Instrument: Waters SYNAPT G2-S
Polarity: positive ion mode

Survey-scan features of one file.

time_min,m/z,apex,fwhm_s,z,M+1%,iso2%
0.14,621.3859,2.4e3,9,-,-,-
0.16,366.2730,3.1e3,7,-,-,-
0.16,449.3753,2.5e3,7,-,-,-
0.16,618.4614,2.3e3,6,-,-,-
0.16,424.3633,2.1e3,6,-,-,-
0.21,620.3697,2.3e3,10,-,-,-
0.21,783.0708,2.0e3,6,-,-,-
0.23,637.3994,2.9e3,7,-,-,-
0.23,667.4287,2.3e3,4,-,-,-
0.24,329.2150,4.2e3,4,-,-,-
0.24,393.2095,3.3e3,8,-,-,-
0.24,540.4123,2.6e3,10,-,-,-
0.26,515.4131,9.2e4,7,1,40,12
0.26,537.3952,7.0e4,13,1,34,13
0.26,553.3703,2.8e4,7,1,33,19
0.26,579.5350,2.2e4,7,1,41,-
0.26,607.5661,2.1e4,9,1,44,-
0.26,532.4397,1.2e4,13,1,42,-
0.26,647.4592,1.1e4,9,1,50,-
0.28,552.5057,3.1e3,10,-,-,-
0.36,311.1673,5.6e4,10,1,20,11
0.36,413.1996,2.0e4,10,1,25,-
0.36,694.6333,1.2e4,12,1,42,-
0.36,323.1668,8.9e3,15,-,-,-
0.36,192.9801,6.8e3,21,-,-,-
0.36,384.2197,6.8e3,8,-,-,-
0.36,663.4551,6.2e3,24,-,-,-
0.36,164.9855,6.2e3,16,-,-,-
0.36,132.9836,6.0e3,14,-,-,-
0.36,343.1936,5.8e3,16,-,-,-
0.36,325.1837,5.6e3,9,-,-,-
0.36,109.1019,5.0e3,30,-,-,-
0.36,333.1718,3.8e3,14,-,-,-
0.38,459.2409,4.6e5,10,1,25,19
0.38,431.2096,2.9e5,13,1,23,20
0.38,246.8634,1.7e5,8,1,8,14
0.38,113.9644,1.5e5,13,1,5,3
0.38,127.9802,1.3e5,13,1,7,8
0.38,145.9908,1.1e5,13,1,8,-
0.38,393.1366,9.7e4,9,1,24,11
0.38,97.9696,9.5e4,13,1,5,5
0.38,141.9595,8.9e4,13,1,7,6
0.38,380.2251,7.4e4,10,1,28,12
0.38,352.1940,7.2e4,11,1,23,13
0.38,337.1831,6.5e4,11,1,38,-
0.38,413.2353,6.5e4,10,1,29,-
0.38,559.1657,5.8e4,8,1,35,26
0.38,339.1983,5.4e4,10,1,21,-
0.38,385.2041,4.5e4,10,1,26,19
0.38,116.9727,4.4e4,13,-,-,-
0.38,531.1342,4.4e4,7,1,29,25
0.38,550.6289,3.8e4,13,1,43,-
0.38,519.2407,3.8e4,8,1,34,21
0.38,669.4736,3.6e4,10,1,42,27
0.38,666.6030,3.5e4,11,1,49,-
0.38,264.8737,3.3e4,8,-,-,-
0.38,743.5114,3.3e4,9,1,44,22
0.38,458.2344,3.2e4,20,-,-,-
0.38,463.2378,3.0e4,10,1,26,24
0.38,457.2461,2.8e4,10,-,-,-
0.38,640.5872,2.5e4,10,1,43,-
0.38,515.1372,2.5e4,9,1,45,32
0.38,771.5432,2.5e4,9,1,48,36
0.38,522.5976,2.3e4,12,1,41,-
0.38,163.0398,2.2e4,11,-,-,-
0.38,435.2059,2.1e4,13,1,29,-
0.38,98.9622,2.1e4,13,-,-,-
0.38,641.4436,2.1e4,10,1,42,-
0.38,263.9025,2.0e4,10,-,-,-
0.38,244.8680,2.0e4,8,-,-,-
0.38,697.5053,2.0e4,9,1,47,-
0.38,429.2146,2.0e4,13,-,-,-
0.38,393.2199,1.9e4,10,1,27,45
0.38,372.2600,1.9e4,10,2,45,-
0.38,149.0241,1.9e4,14,-,-,-
0.38,386.2760,1.8e4,10,2,52,-
0.38,378.2097,1.7e4,11,-,-,-
0.38,118.9682,1.6e4,15,-,-,-
0.38,538.1457,1.6e4,9,1,42,-
0.38,615.3377,1.6e4,9,1,44,52
0.38,421.2517,1.6e4,9,1,37,35
0.38,408.7883,1.5e4,9,-,-,-
0.38,668.6170,1.5e4,11,1,40,-
0.38,218.8682,1.5e4,9,-,-,-
0.38,692.6183,1.5e4,11,1,44,-
0.38,715.4801,1.4e4,9,1,44,-
0.38,398.2353,1.4e4,14,-,-,-
0.38,232.8844,1.3e4,9,-,-,-
0.38,318.7929,1.3e4,8,-,-,-
0.38,503.2673,1.3e4,28,-,-,-
0.38,86.9536,1.3e4,14,-,-,-
0.38,290.8896,1.3e4,11,-,-,-
0.38,498.1245,1.3e4,8,-,-,-
0.38,130.9883,1.3e4,13,-,-,-
0.38,244.2642,1.3e4,10,-,-,-
0.38,399.2201,1.3e4,10,-,-,-
0.38,287.8899,1.2e4,8,-,-,-
0.38,526.1550,1.2e4,8,-,-,-
0.38,363.7915,1.2e4,8,-,-,-
0.38,667.4595,1.2e4,10,1,65,-
